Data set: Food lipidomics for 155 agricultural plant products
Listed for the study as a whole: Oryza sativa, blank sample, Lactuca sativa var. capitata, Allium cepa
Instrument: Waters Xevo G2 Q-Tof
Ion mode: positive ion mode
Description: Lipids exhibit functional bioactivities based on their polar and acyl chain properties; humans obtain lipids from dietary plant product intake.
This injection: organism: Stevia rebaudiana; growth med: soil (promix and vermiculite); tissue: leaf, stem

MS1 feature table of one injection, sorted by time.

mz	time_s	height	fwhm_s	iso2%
716.529	657	4.0e2	3	-
893.541	657	6.1e2	4	-
1014.956	657	4.9e2	3	-
129.104	657	3.3e2	4	-
190.957	657	6.1e2	3	-
688.491	657	5.2e2	5	-
1014.938	657	5.0e2	3	-
147.926	658	6.0e2	3	-
712.494	658	7.4e2	2	-
125.104	658	3.1e2	3	-
717.453	658	3.7e2	2	-
714.508	658	1.1e3	4	-
1248.072	658	4.0e2	1	-
167.037	659	4.8e2	3	-
111.093	659	4.4e2	8	-
713.493	659	4.6e2	6	-
338.343	659	4.4e2	4	-
170.129	660	1.2e3	10	-
169.133	660	5.1e2	5	-
758.550	660	4.6e2	2	-
715.497	660	4.4e2	2	-
279.156	660	4.0e2	4	-
537.446	660	3.4e2	4	-
139.118	660	7.7e2	2	-
696.470	660	4.1e2	2	-
688.495	661	6.2e2	3	-
190.954	661	5.0e2	3	-
715.517	661	4.3e2	6	-
190.964	661	4.0e2	3	-
391.284	661	1.7e3	25	-
199.173	661	7.3e2	1	-
719.459	661	3.8e2	2	-
128.106	661	3.5e2	1	-
714.498	662	9.7e2	1	-
149.930	662	8.4e2	3	-
118.085	662	3.4e2	3	-
690.515	662	9.0e2	3	-
188.957	662	8.2e2	10	-
895.560	662	3.5e2	1	-
190.958	663	7.6e2	5	-
170.127	663	1.1e3	5	-
536.449	663	4.7e2	3	-
338.340	663	4.5e2	1	-
575.502	663	3.5e2	3	-
149.027	663	7.4e2	2	-
871.589	664	7.0e2	2	-
128.109	664	3.2e2	3	-
169.130	664	6.7e2	3	-
149.934	664	6.4e2	2	-
536.437	664	4.7e2	4	-
871.551	664	6.0e2	1	-
184.141	664	3.8e2	2	-
190.954	665	9.5e2	1	-
714.509	666	1.5e3	5	-
690.509	666	1.2e3	3	-
1101.026	666	4.1e2	2	-
167.032	666	4.1e2	5	-
171.151	666	3.6e2	2	-
398.392	666	3.4e2	2	-
118.087	667	3.2e2	2	-
392.280	667	5.6e2	5	-
871.573	667	7.2e2	3	-
758.555	667	4.8e2	2	-
1463.399	667	3.4e2	2	-
688.486	668	8.7e2	3	-
129.105	668	5.0e2	3	-
691.510	668	4.7e2	4	-
714.500	668	1.1e3	3	-
169.136	668	5.4e2	4	-
782.564	668	3.8e2	3	-
713.507	668	3.8e2	4	-
209.078	669	3.4e2	2	-
697.475	669	3.4e2	7	-
714.511	669	1.5e3	2	-
690.507	669	1.0e3	6	-
111.091	669	3.8e2	3	-
167.037	669	3.2e2	2	-
188.956	669	6.2e2	4	-
397.389	669	4.7e2	2	-
695.480	669	4.5e2	4	-
692.512	670	4.4e2	2	-
207.161	670	3.6e2	4	-
536.431	670	4.5e2	3	-
713.496	670	3.4e2	3	-
536.444	671	5.4e2	2	-
338.340	671	3.5e2	2	-
114.091	671	3.4e2	3	-
169.136	672	8.1e2	4	-
397.380	672	4.8e2	3	-
409.374	672	4.2e2	2	-
695.464	672	7.6e2	2	-
760.569	672	3.7e2	2	-
716.520	673	4.7e2	2	-
575.501	673	3.9e2	2	-
128.109	673	3.4e2	1	-
712.491	673	9.4e2	4	-
894.531	673	4.7e2	6	-
715.514	673	3.6e2	2	-
209.084	673	4.7e2	2	-
893.542	674	5.5e2	4	-
279.151	674	3.9e2	2	-
895.539	674	3.6e2	3	-
758.579	674	3.2e2	5	-
713.478	674	3.9e2	1	-
691.517	675	4.1e2	3	-
537.442	675	3.7e2	3	-
397.378	675	3.4e2	2	-
871.567	675	7.4e2	6	-
391.280	675	1.4e3	3	-
155.108	675	3.4e2	2	-
188.963	676	4.9e2	2	-
536.438	676	4.2e2	8	-
118.085	676	3.5e2	5	-
715.503	676	7.0e2	2	-
697.491	676	5.5e2	1	-
149.024	677	9.1e2	7	-
410.382	677	7.1e2	2	-
688.504	677	4.7e2	2	-
716.527	677	4.4e2	2	-
409.384	677	6.9e2	4	-
688.490	677	4.8e2	5	-
597.487	677	3.8e2	2	-
719.461	677	3.7e2	3	-
695.448	677	5.5e2	3	-
673.499	677	3.4e2	2	-
872.576	677	5.9e2	4	-
715.529	677	4.1e2	3	-
690.500	678	1.4e3	5	-
893.552	678	5.0e2	2	-
125.109	678	4.2e2	2	-
688.471	678	3.1e2	2	-
716.511	678	6.6e2	2	-
717.454	678	5.4e2	2	-
183.154	678	3.6e2	1	-
139.122	679	7.0e2	3	-
167.033	679	6.0e2	2	-
409.377	679	4.0e2	1	-
689.492	679	3.3e2	2	-
149.931	679	9.4e2	21	-
871.577	679	8.0e2	4	-
190.955	679	6.2e2	2	-
241.206	679	4.3e2	2	-
893.534	679	5.2e2	2	-
147.922	680	5.0e2	3	-
536.426	680	3.9e2	2	-
713.488	680	3.7e2	1	-
719.466	680	3.3e2	2	-
114.091	681	3.7e2	3	-
1203.824	681	3.8e2	3	-
169.136	681	7.8e2	3	-
392.283	681	4.2e2	2	-
688.506	681	5.6e2	2	-
125.107	681	3.6e2	4	-
690.509	682	1.2e3	3	-
691.502	682	5.3e2	2	-
392.288	682	5.9e2	2	-
758.566	682	3.6e2	2	-
167.030	682	3.4e2	2	-
716.525	682	5.7e2	2	-
714.508	682	1.1e3	4	-
713.496	682	6.1e2	1	-
183.151	682	3.4e2	3	-
279.163	682	3.3e2	4	-
871.583	683	6.2e2	3	-
893.538	683	4.7e2	3	-
872.565	683	3.5e2	5	-
690.495	683	7.5e2	2	-
688.492	683	3.8e2	3	-
392.294	683	3.2e2	2	-
695.469	683	4.7e2	2	-
169.134	684	5.6e2	2	-
688.474	684	5.6e2	2	-
1204.337	684	3.4e2	2	-
111.094	685	4.2e2	17	-
710.470	685	3.3e2	2	-
717.435	685	3.2e2	5	-
207.157	686	4.5e2	5	-
118.086	686	5.6e2	2	-
872.581	686	5.6e2	8	-
1195.137	686	5.2e2	3	-
183.149	686	4.8e2	1	-
536.444	686	4.7e2	1	-
198.159	686	4.9e2	3	-
167.033	686	4.1e2	6	-
129.103	687	4.8e2	2	-
169.131	687	6.2e2	3	-
780.541	687	5.0e2	2	-
758.573	687	3.4e2	1	-
691.510	687	4.4e2	4	-
1204.356	688	3.1e2	3	-
715.521	688	4.3e2	2	-
279.160	688	5.8e2	2	-
1196.127	688	5.2e2	1	-
716.503	689	3.8e2	3	-
673.474	689	3.4e2	5	-
714.502	689	9.3e2	4	-
1195.110	689	4.2e2	3	-
171.150	689	4.2e2	6	-
392.287	690	4.0e2	4	-
715.499	690	6.3e2	1	-
712.477	690	4.7e2	2	-
688.493	690	4.7e2	4	-
128.110	690	4.6e2	2	-
1205.808	690	4.0e2	4	-
338.339	690	3.3e2	4	-
713.485	690	4.0e2	2	-
719.449	690	3.3e2	2	-
871.572	690	7.9e2	9	-
1196.152	690	3.9e2	1	-
409.383	691	5.0e2	1	-
169.135	691	5.6e2	6	-
1203.829	691	4.2e2	5	-
871.556	692	6.2e2	2	-
1203.853	692	3.9e2	2	-
758.581	692	3.1e2	3	-
279.161	692	3.4e2	3	-
1195.122	692	3.2e2	3	-
190.958	692	8.2e2	16	-
695.465	692	5.1e2	6	-
409.388	692	4.5e2	2	-
714.489	693	9.6e2	2	-
714.513	693	8.3e2	5	-
111.092	693	6.4e2	6	-
391.272	693	8.0e2	2	-
139.127	693	3.7e2	3	-
409.379	694	5.5e2	2	-
129.103	694	5.4e2	2	-
149.025	694	9.2e2	8	-
536.438	694	4.2e2	5	-
717.447	694	4.1e2	2	-
171.148	694	3.4e2	3	-
391.289	695	9.2e2	3	-
719.464	695	4.8e2	4	-
871.578	695	8.1e2	2	-
169.133	695	5.9e2	5	-
155.117	695	3.7e2	4	-
782.567	695	3.5e2	1	-
1205.356	696	4.0e2	2	-
697.475	696	3.9e2	6	-
715.522	697	4.0e2	5	-
169.139	697	5.8e2	2	-
209.083	697	5.2e2	1	-
139.126	697	3.7e2	2	-
391.283	698	1.1e3	5	-
714.489	698	6.3e2	3	-
873.581	698	3.7e2	2	-
714.519	698	1.1e3	4	-
149.932	698	1.2e3	17	-
872.553	698	4.1e2	3	-
155.122	698	3.2e2	3	-
717.458	699	5.1e2	1	-
712.483	699	4.3e2	2	-
125.108	699	3.4e2	7	-
691.503	699	6.3e2	3	-
427.377	699	3.2e2	1	-
688.497	699	5.4e2	1	-
190.958	699	8.0e2	3	-
169.136	699	7.8e2	9	-
871.582	699	7.5e2	2	-
149.936	699	6.8e2	3	-
893.530	699	5.7e2	2	-
167.035	699	3.6e2	2	-
673.472	699	3.4e2	3	-
128.106	699	3.2e2	2	-
871.569	700	8.7e2	5	-
718.455	700	3.5e2	2	-
714.508	700	1.2e3	3	-
1203.319	700	3.1e2	2	-
137.108	700	4.7e2	3	-
758.561	701	3.2e2	2	-
1387.275	701	4.5e2	2	-
170.130	701	1.0e3	20	-
158.154	701	4.9e2	2	-
872.575	701	4.5e2	1	-
871.552	702	4.3e2	3	-
712.486	702	6.8e2	3	-
1205.337	702	3.3e2	3	-
1203.336	702	4.8e2	2	-
391.284	702	1.2e3	15	-
715.504	703	4.7e2	5	-
536.440	703	4.8e2	5	-
183.150	703	3.5e2	4	-
713.488	703	4.6e2	2	-
167.031	704	3.8e2	1	-
716.514	704	4.4e2	4	-
392.283	704	6.2e2	1	-
151.125	704	5.9e2	2	-
1254.192	704	3.5e2	1	-
183.153	704	3.1e2	4	-
111.094	705	6.0e2	4	-
1388.277	705	4.0e2	5	-
125.108	705	3.5e2	1	-
871.566	705	1.2e3	3	-
714.504	705	1.0e3	12	-
199.165	705	4.1e2	2	-
1387.298	705	4.0e2	3	-
872.554	705	5.9e2	2	-
190.959	706	7.9e2	4	-
716.524	706	5.2e2	3	-
167.032	706	3.6e2	3	-
893.552	706	4.4e2	4	-
167.034	707	3.3e2	3	-
1203.810	707	4.8e2	4	-
719.461	707	3.6e2	4	-
199.169	707	3.6e2	3	-
691.518	708	4.6e2	2	-
696.454	708	3.2e2	2	-
872.576	708	5.8e2	4	-
169.135	708	5.1e2	2	-
129.103	708	4.2e2	2	-
1204.317	709	4.9e2	1	-
536.440	709	4.4e2	2	-
183.149	709	3.2e2	2	-
190.960	709	8.8e2	4	-
392.289	709	5.7e2	3	-
872.557	710	6.2e2	2	-
279.160	710	3.6e2	1	-
712.490	710	7.2e2	7	-
129.108	710	3.3e2	3	-
1387.275	710	3.2e2	2	-
170.130	711	1.0e3	20	-
691.503	711	4.5e2	7	-
894.529	711	4.3e2	1	-
139.042	711	3.3e2	2	-
169.139	711	5.8e2	2	-
872.603	711	4.3e2	3	-
688.480	711	6.9e2	1	-
188.959	712	9.6e2	9	-
871.589	712	4.7e2	4	-
392.277	712	4.1e2	2	-
575.506	712	3.3e2	3	-
149.931	712	1.1e3	5	-
190.956	712	5.6e2	3	-
716.518	712	5.2e2	5	-
894.545	713	3.6e2	1	-
695.459	713	7.5e2	2	-
688.494	713	5.4e2	2	-
696.488	713	3.7e2	3	-
397.380	713	8.6e2	8	-
871.569	713	7.9e2	3	-
114.090	713	5.0e2	1	-
183.099	714	3.5e2	2	-
190.959	714	6.6e2	2	-
696.460	714	6.4e2	2	-
169.133	714	4.9e2	6	-
758.558	714	3.8e2	2	-
758.572	714	4.1e2	2	-
279.157	714	3.7e2	2	-
1388.245	715	7.0e2	1	-
715.517	715	5.1e2	4	-
1169.064	715	7.1e2	3	-
118.087	715	4.3e2	2	-
797.778	715	3.6e2	2	-
1171.096	716	3.7e2	3	-
190.955	716	9.7e2	3	-
169.130	716	6.4e2	1	-
575.500	716	3.2e2	3	-
691.509	716	4.7e2	3	-
167.037	716	4.5e2	4	-
129.101	716	3.4e2	3	-
711.481	716	3.2e2	2	-
872.586	717	6.0e2	3	-
125.108	717	4.3e2	2	-
241.204	717	3.1e2	3	-
712.480	717	6.2e2	2	-
1298.246	717	4.0e2	4	-
712.502	717	6.4e2	2	-
397.386	718	5.1e2	3	-
784.575	718	3.7e2	2	-
1169.070	718	7.9e2	4	-
688.481	718	4.8e2	3	-
188.950	718	3.8e2	3	-
713.494	718	3.5e2	2	-
128.107	719	4.4e2	2	-
695.487	719	5.3e2	2	-
697.485	719	3.6e2	3	-
209.084	719	3.5e2	1	-
1170.061	719	8.5e2	2	-
695.449	719	6.5e2	6	-
575.504	719	4.5e2	3	-
241.208	720	4.5e2	2	-
1204.818	720	3.8e2	2	-
536.440	720	3.5e2	4	-
710.471	720	3.4e2	1	-
118.087	720	4.0e2	2	-
713.506	720	3.2e2	2	-
129.105	721	4.4e2	3	-
171.151	721	4.2e2	1	-
894.559	721	4.0e2	3	-
169.137	721	9.4e2	2	-
338.343	721	4.5e2	2	-
188.958	721	8.8e2	4	-
716.497	721	5.1e2	3	-
754.744	721	4.9e2	2	-
129.101	722	4.0e2	3	-
716.512	722	3.9e2	2	-
149.025	722	7.0e2	1	-
130.051	722	3.6e2	2	-
409.372	722	5.1e2	1	-
198.158	722	3.4e2	2	-
